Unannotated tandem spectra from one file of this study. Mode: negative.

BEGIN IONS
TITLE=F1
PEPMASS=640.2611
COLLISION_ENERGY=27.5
61.9870 100
END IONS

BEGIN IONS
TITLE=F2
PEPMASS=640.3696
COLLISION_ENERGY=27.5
61.9870 100
END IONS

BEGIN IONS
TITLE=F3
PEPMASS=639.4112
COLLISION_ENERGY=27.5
59.0125 100
61.9870 9
209.1176 52
227.1284 5
295.2276 40
296.2312 4
END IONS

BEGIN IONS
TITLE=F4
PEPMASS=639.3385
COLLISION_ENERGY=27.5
57.0332 6
59.0125 95
61.9870 77
71.0125 27
73.0282 9
78.9577 9
85.0282 10
89.0231 9
93.0333 15
99.0439 6
101.0232 14
113.0233 9
135.0442 7
135.0651 5
137.0235 19
138.0680 6
153.0911 20
165.1278 13
179.0340 8
207.1384 11
209.1176 44
210.1211 6
225.1492 17
279.1082 9
297.1189 11
339.1288 7
621.3296 8
639.3379 100
END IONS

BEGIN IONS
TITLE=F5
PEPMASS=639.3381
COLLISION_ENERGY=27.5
57.0332 5
59.0125 69
61.9870 23
71.0125 19
73.0281 6
75.0073 4
85.0281 7
89.0231 12
101.0232 11
113.0233 7
119.0340 5
121.0284 7
135.0442 5
165.0185 5
173.0446 4
175.0393 5
190.0266 5
191.0554 4
195.0656 5
205.0504 5
207.1385 16
209.1176 12
227.1278 7
279.1091 5
287.1499 9
297.1181 6
359.2783 7
639.3405 100
END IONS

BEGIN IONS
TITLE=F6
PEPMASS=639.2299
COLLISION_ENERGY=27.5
59.0125 4
60.9917 14
88.9868 100
161.0235 14
549.2339 11
END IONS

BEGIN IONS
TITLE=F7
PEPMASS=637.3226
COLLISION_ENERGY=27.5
57.0332 4
59.0125 30
61.9870 22
71.0125 16
85.0282 5
87.0075 6
89.0231 10
101.0232 10
107.0492 7
113.0232 6
119.0339 4
135.0440 4
135.0653 4
153.0912 12
161.0444 4
161.0963 17
161.1328 8
187.1121 18
189.0913 13
205.1226 8
207.1023 5
225.1490 12
249.1129 12
297.1189 30
327.2539 7
357.2644 84
358.2677 8
637.3226 100
END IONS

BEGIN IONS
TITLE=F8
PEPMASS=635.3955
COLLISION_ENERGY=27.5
117.0334 7
119.0491 19
121.0284 60
145.0285 36
453.3374 9
497.3273 13
617.3844 86
618.3878 22
635.3947 100
END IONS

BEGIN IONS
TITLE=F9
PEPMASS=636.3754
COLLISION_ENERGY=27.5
59.0125 5
61.9870 100
78.9578 9
152.9949 5
255.2322 6
END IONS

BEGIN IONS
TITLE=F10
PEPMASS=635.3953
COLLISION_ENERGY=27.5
117.0334 14
119.0491 21
121.0284 65
145.0285 64
163.0390 5
453.3371 7
497.3275 16
617.3844 100
618.3878 24
635.3945 22
END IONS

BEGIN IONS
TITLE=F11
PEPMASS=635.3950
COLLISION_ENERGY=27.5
117.0335 14
119.0491 28
121.0284 64
145.0285 60
163.0391 5
453.3367 5
497.3271 17
617.3844 100
618.3876 21
635.3948 24
END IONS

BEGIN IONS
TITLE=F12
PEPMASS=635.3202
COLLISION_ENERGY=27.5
59.0126 12
61.9870 27
71.0126 13
73.0280 7
83.0125 2
85.0281 6
89.0233 3
95.0123 2
101.0230 6
109.0279 2
113.0229 5
125.0232 2
131.0334 5
131.0700 2
152.0105 3
161.0441 6
169.0123 2
187.0388 2
191.0535 2
355.2487 2
443.2981 3
467.3029 9
468.3022 2
531.1122 2
575.3386 2
599.3427 17
600.3450 2
635.3175 100
END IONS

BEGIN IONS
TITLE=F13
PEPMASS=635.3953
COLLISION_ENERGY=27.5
59.0125 2
61.9870 3
75.0075 5
78.9576 1
107.0489 2
117.0334 2
119.0491 8
121.0283 4
133.0282 2
135.0442 19
145.0286 9
146.0318 2
163.0394 10
181.0498 20
391.3019 1
407.3349 1
439.3214 1
453.3377 19
454.3379 3
469.3297 4
471.3477 12
472.3546 3
473.3562 2
573.3928 5
574.3983 1
591.4060 2
617.3823 4
635.3943 100
END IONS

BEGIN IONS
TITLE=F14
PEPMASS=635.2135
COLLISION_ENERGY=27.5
59.0125 14
61.9870 8
71.0125 6
96.9592 5
109.0283 28
123.0441 11
133.0284 10
145.0286 13
151.0390 7
161.0239 7
175.0394 5
177.0185 87
189.0187 40
190.0259 10
191.0339 8
201.0182 5
203.0334 5
216.0065 7
217.0138 31
219.0291 11
231.0291 9
255.0295 5
323.0560 52
341.0664 70
342.0696 8
433.0924 21
451.1033 100
452.1068 14
END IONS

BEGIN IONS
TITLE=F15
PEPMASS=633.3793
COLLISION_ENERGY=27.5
117.0335 12
119.0492 4
133.0285 20
135.0443 9
145.0286 6
161.0235 62
162.0262 3
163.0390 3
615.3687 3
633.3794 100
END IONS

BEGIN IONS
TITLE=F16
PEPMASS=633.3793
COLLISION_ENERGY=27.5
117.0334 24
145.0285 100
146.0318 5
471.3475 7
633.3790 71
END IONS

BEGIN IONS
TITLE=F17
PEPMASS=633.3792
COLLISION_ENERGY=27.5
133.0286 25
135.0442 9
161.0235 83
162.0270 4
633.3789 100
END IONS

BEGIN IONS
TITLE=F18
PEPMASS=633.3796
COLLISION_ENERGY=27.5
117.0335 24
145.0285 100
146.0319 4
633.3791 74
END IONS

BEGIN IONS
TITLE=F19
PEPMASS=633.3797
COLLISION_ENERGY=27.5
133.0285 22
135.0442 8
145.0286 3
161.0235 71
162.0268 4
633.3791 100
END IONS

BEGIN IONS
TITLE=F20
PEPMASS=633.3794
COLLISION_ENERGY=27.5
117.0334 25
119.0490 5
145.0285 100
146.0318 4
633.3793 50
END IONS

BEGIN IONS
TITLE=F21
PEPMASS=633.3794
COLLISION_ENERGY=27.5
117.0335 29
119.0492 19
145.0285 93
163.0391 23
571.3799 4
633.3792 100
END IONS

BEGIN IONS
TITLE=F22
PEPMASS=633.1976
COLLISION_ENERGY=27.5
59.0124 7
61.9870 9
71.0125 5
109.0284 25
123.0440 9
125.0233 5
133.0285 12
145.0286 13
151.0391 5
161.0234 6
177.0184 93
189.0185 41
190.0261 10
191.0340 9
201.0185 6
203.0340 6
216.0061 6
217.0136 35
219.0292 14
231.0293 12
255.0299 6
323.0558 53
324.0604 5
341.0662 84
342.0697 8
433.0926 16
451.1032 100
452.1068 13
END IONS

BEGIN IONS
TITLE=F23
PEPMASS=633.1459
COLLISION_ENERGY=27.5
59.0125 8
75.0075 20
96.9589 10
117.0182 6
119.0492 9
125.0235 6
133.0286 19
135.0288 100
135.0439 17
145.0286 10
161.0236 14
179.0341 24
219.0817 6
245.0603 25
247.0758 6
263.0710 23
273.0551 9
279.0508 29
289.0760 7
291.0654 15
297.0614 43
300.9986 6
307.0609 43
335.0559 96
336.0588 10
447.0919 6
453.0827 8
633.1535 13
END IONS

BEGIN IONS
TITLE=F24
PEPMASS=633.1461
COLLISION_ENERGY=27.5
59.0125 6
61.9870 49
75.0074 15
89.0232 4
96.9589 6
119.0490 9
133.0284 17
135.0288 100
135.0437 15
145.0285 8
161.0235 8
165.0184 8
179.0341 18
195.0656 5
219.0813 5
225.0760 6
237.0912 4
245.0605 14
247.0767 5
263.0712 19
291.0659 15
297.0613 62
298.0654 4
307.0608 17
335.0559 36
339.0725 7
453.0818 5
633.1473 14
END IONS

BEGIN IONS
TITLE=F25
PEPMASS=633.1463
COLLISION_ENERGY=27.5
59.0125 4
75.0074 14
89.0232 4
96.9588 5
119.0491 9
133.0284 12
135.0288 100
135.0437 14
145.0285 7
161.0235 8
165.0183 12
166.0626 5
179.0341 25
180.0417 10
195.0654 13
219.0815 4
225.0762 12
245.0605 10
247.0762 4
263.0711 14
291.0662 13
297.0613 63
298.0648 4
307.0606 7
335.0558 29
339.0717 6
633.1434 10
END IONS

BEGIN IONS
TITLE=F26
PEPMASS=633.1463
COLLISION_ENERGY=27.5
59.0125 4
75.0074 14
89.0232 4
96.9588 5
119.0491 9
133.0284 12
135.0288 100
135.0437 14
145.0285 7
161.0235 8
165.0183 12
166.0626 5
179.0341 25
180.0417 10
195.0654 13
219.0815 4
225.0762 12
245.0605 10
247.0762 4
263.0711 14
291.0662 13
297.0613 63
298.0648 4
307.0606 7
335.0558 29
339.0717 6
633.1434 10
END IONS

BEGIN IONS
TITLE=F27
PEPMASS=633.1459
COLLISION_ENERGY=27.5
59.0125 8
75.0075 20
96.9589 10
117.0182 6
119.0492 9
125.0235 6
133.0286 19
135.0288 100
135.0439 17
145.0286 10
161.0236 14
179.0341 24
219.0817 6
245.0603 25
247.0758 6
263.0710 23
273.0551 9
279.0508 29
289.0760 7
291.0654 15
297.0614 43
300.9986 6
307.0609 43
335.0559 96
336.0588 10
447.0919 6
453.0827 8
633.1535 13
END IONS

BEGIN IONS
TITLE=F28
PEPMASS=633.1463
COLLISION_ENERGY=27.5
59.0125 7
61.9870 42
75.0075 17
96.9589 8
119.0494 9
133.0285 13
135.0289 100
135.0438 15
145.0284 6
161.0236 8
165.0183 7
173.0232 5
179.0341 21
180.0417 4
195.0655 6
219.0806 5
225.0765 5
237.0919 4
245.0606 13
247.0763 5
263.0712 16
291.0663 15
297.0614 65
307.0609 16
335.0562 40
336.0593 5
339.0725 6
633.1489 16
END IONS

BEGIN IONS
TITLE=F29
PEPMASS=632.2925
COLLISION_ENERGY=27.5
61.9870 100
END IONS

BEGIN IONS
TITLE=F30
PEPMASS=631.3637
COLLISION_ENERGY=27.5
117.0335 29
119.0490 21
145.0285 100
163.0391 14
421.3119 4
585.3594 6
587.3743 11
631.3636 97
END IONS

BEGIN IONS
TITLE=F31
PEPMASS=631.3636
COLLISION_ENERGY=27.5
117.0334 13
119.0491 100
120.0523 5
145.0285 43
163.0391 89
469.3329 4
631.3635 78
END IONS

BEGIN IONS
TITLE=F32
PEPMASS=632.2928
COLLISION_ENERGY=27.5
61.9870 100
133.0284 5
135.0289 26
135.0439 5
179.0342 8
245.0603 4
263.0713 5
291.0662 4
297.0613 17
307.0610 6
335.0558 13
END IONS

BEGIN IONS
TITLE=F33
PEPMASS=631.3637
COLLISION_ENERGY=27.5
117.0335 29
119.0490 21
145.0285 100
163.0391 14
421.3119 4
585.3594 6
587.3743 11
631.3636 97
END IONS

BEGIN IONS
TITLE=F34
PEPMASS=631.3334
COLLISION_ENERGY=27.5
57.0332 6
59.0125 91
61.9870 9
71.0125 48
73.0282 12
85.0282 18
87.0439 33
89.0232 19
101.0232 27
113.0233 20
119.0339 7
125.0233 9
138.0676 16
153.0911 48
161.0446 51
179.0554 8
181.0866 6
201.1125 51
205.0499 5
225.1490 100
226.1529 6
227.0341 9
255.0297 14
284.0328 14
285.0399 14
387.2022 96
388.2048 9
593.2612 6
END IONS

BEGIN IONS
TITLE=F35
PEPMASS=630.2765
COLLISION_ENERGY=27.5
61.9870 100
END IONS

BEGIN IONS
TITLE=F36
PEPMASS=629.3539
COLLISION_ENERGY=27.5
55.0176 4
57.0332 4
59.0125 30
61.9870 4
71.0125 54
72.9917 3
73.0282 13
83.0126 9
85.0282 25
87.0074 2
89.0231 15
95.0126 5
99.0076 8
101.0232 49
113.0233 23
119.0339 6
125.0234 2
143.0339 4
159.0294 4
161.0446 21
179.0550 4
467.3011 23
468.3064 3
629.3541 100
END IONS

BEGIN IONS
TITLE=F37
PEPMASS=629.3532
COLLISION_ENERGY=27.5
55.0176 4
57.0332 4
59.0125 27
61.9869 3
71.0125 71
73.0282 23
83.0126 10
85.0282 31
87.0075 4
89.0231 14
95.0126 5
97.0283 3
99.0075 8
101.0232 56
113.0233 29
119.0338 5
125.0233 5
143.0339 4
159.0290 6
161.0446 35
179.0553 4
467.3011 29
468.3036 5
629.3545 100
END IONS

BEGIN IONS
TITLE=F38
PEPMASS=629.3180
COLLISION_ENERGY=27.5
57.0332 6
59.0125 100
61.9869 5
71.0126 18
83.0124 5
85.0283 7
87.0439 24
89.0231 22
101.0232 38
113.0233 7
119.0339 25
125.0235 7
137.0597 6
139.0753 8
161.0450 6
201.1125 42
215.1282 10
223.1333 22
225.1128 32
235.1326 5
243.1233 13
265.1446 16
271.0246 7
299.0190 14
314.0432 17
315.0506 8
477.1034 11
569.1113 6
END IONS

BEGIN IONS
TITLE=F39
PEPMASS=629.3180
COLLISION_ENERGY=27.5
57.0331 5
59.0125 100
71.0125 18
83.0126 5
85.0283 6
87.0439 25
89.0232 23
101.0232 31
113.0232 7
119.0338 25
125.0235 5
137.0598 8
139.0754 7
169.0134 5
201.1125 38
215.1279 10
223.1333 23
225.1126 36
243.1237 10
247.1336 6
265.1444 15
271.0243 10
299.0193 16
314.0430 16
315.0501 9
459.0708 5
477.1042 10
569.1077 5
END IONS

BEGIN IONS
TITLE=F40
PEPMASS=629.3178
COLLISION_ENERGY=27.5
59.0125 79
71.0125 12
85.0281 8
87.0439 37
89.0232 11
93.0697 5
101.0232 14
109.0648 6
113.0232 9
119.0339 12
123.0804 9
137.0598 18
139.0754 16
139.1120 7
161.0447 5
179.0553 5
201.1125 92
202.1160 4
215.1283 16
225.1127 100
226.1160 6
243.1234 27
255.1233 18
285.1339 4
303.1447 4
END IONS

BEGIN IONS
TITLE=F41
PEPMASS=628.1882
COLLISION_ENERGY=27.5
61.9870 100
271.0974 7
END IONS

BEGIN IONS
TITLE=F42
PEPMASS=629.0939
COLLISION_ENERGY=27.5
61.9870 6
367.0608 8
379.0611 10
395.0554 9
422.0431 6
423.0508 100
424.0543 13
END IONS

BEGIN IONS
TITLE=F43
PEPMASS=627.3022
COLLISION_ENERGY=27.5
59.0125 41
61.9870 4
71.0125 7
85.0282 5
89.0232 5
95.0490 46
101.0232 8
119.0339 4
181.0862 100
182.0896 6
199.0970 7
223.0972 9
223.1325 5
END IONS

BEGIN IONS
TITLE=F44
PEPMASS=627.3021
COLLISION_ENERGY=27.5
59.0125 55
71.0126 6
85.0282 10
89.0232 6
95.0490 28
101.0232 11
113.0232 4
121.0648 5
137.0598 14
155.1067 14
163.0385 5
179.0552 5
181.0862 100
182.0896 5
199.0969 58
223.0970 77
224.1004 5
241.1082 8
253.1079 20
283.1188 8
END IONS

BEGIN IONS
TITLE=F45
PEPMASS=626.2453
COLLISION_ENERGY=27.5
61.9870 100
151.0027 5
END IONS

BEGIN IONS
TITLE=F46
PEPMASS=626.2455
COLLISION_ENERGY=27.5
61.9870 100
END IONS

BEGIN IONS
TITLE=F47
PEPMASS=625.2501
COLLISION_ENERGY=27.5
59.0125 35
61.9870 74
71.0125 18
87.0075 24
88.9868 11
107.0494 14
121.0284 16
134.0362 12
135.0444 22
149.0237 16
150.0313 62
153.0911 12
160.0157 13
161.0237 12
161.0963 16
165.0549 74
175.0392 18
178.9986 12
187.1119 18
189.0922 15
193.0501 19
194.0215 14
195.0655 38
211.0605 89
225.1487 16
237.0400 46
607.2369 18
625.2471 100
END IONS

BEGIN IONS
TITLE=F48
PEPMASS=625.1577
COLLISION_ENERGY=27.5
125.0233 95
137.0233 16
151.0028 17
178.9978 18
261.0555 17
271.0247 64
277.0501 68
278.0575 26
279.0656 30
287.0192 19
289.0488 16
293.0451 56
294.0509 16
296.0679 22
300.0272 32
301.0494 25
306.0540 21
307.0611 100
316.0221 78
317.0275 17
318.0544 16
319.0608 71
324.0631 30
325.0714 23
427.0815 27
445.0931 58
462.0961 47
463.1007 46
END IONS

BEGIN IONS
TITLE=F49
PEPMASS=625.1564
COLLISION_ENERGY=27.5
59.0125 71
61.9870 100
71.0125 29
85.0284 13
89.0232 19
101.0231 22
113.0231 14
125.0234 18
135.0443 26
165.0184 54
175.0390 19
197.1174 28
209.1177 30
265.0929 26
283.1035 14
285.0403 50
313.0352 90
315.2537 33
328.0584 56
346.0453 14
360.0491 77
361.0585 13
434.1013 44
435.1082 65
553.1403 19
581.1666 92
582.1721 13
625.1553 71
END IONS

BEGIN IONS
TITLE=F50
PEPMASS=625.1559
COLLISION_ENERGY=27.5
59.0125 10
71.0125 8
83.0125 9
89.0232 7
97.0283 9
109.0283 20
113.0231 7
123.0440 10
125.0233 24
137.0234 60
145.0285 9
151.0391 9
159.0443 7
164.0106 31
165.0184 20
173.0235 31
174.0312 8
175.0392 21
203.0710 8
245.0815 12
279.0660 8
289.0720 100
290.0764 9
300.0275 8
307.0608 6
419.0406 10
445.0925 82
446.0960 14
END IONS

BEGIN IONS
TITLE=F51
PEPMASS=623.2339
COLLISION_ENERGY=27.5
59.0125 18
60.9917 16
61.9870 38
71.0125 9
88.9868 100
89.0231 5
101.0234 5
125.0235 6
133.0285 5
135.0442 7
161.0235 19
165.0186 4
175.0388 5
179.0339 4
191.0554 6
205.0494 7
255.0293 7
271.0248 5
284.0323 6
299.0193 6
299.0558 4
314.0434 4
315.0507 9
359.0564 5
533.2393 11
END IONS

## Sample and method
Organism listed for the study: Carya illinoinensis
Mass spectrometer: Q Exactive
Title: Reference metabolome of Carya illinoinensis, several tissues, redundant spectra removed
